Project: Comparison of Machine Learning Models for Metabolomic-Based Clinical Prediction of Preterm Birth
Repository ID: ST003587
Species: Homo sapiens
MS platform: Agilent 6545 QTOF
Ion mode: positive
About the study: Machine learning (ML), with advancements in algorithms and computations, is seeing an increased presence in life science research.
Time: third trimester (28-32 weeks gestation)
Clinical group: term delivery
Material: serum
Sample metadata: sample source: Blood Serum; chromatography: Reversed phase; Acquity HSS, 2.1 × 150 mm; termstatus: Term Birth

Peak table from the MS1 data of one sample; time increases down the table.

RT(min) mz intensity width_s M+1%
10.42 402.258 2.5e3 13 42
10.42 489.338 6.0e2 4 -
10.42 576.409 5.7e2 4 -
10.42 781.527 2.3e3 10 37
10.43 263.198 3.7e3 5 -
10.43 519.833 1.8e3 13 -
10.43 341.208 9.1e2 7 -
10.44 508.339 5.1e2 14 -
10.44 445.312 1.2e3 4 30
10.44 636.404 1.0e3 14 -
10.45 264.201 5.6e2 5 -
10.45 401.286 3.1e3 4 21
10.46 104.107 1.0e3 6 -
10.46 289.641 9.2e2 6 46
10.49 459.294 2.9e3 3 21
10.49 504.351 2.0e3 3 26
10.49 497.242 7.0e2 3 -
10.49 503.258 6.5e2 3 -
10.49 480.343 6.4e2 6 -
10.50 476.321 3.6e3 3 21
10.50 294.206 1.8e3 3 20
10.50 221.117 1.4e3 4 -
10.50 249.124 1.3e3 4 34
10.50 482.359 7.9e2 6 -
10.50 315.135 6.8e2 4 -
10.52 346.133 5.9e2 3 -
10.52 614.391 1.3e3 12 36
10.52 611.914 6.0e2 15 72
10.53 494.841 1.5e3 12 60
10.53 498.321 7.1e2 11 -
10.55 737.501 3.0e3 10 31
10.55 547.380 1.7e3 8 -
10.55 486.327 4.9e2 12 -
10.55 283.188 4.8e2 3 -
10.56 321.239 7.6e2 9 -
10.57 614.893 7.9e2 13 -
10.58 289.213 5.6e2 17 -
10.59 380.245 7.1e2 9 -
10.60 732.544 5.0e2 12 -
10.60 475.807 1.8e3 13 -
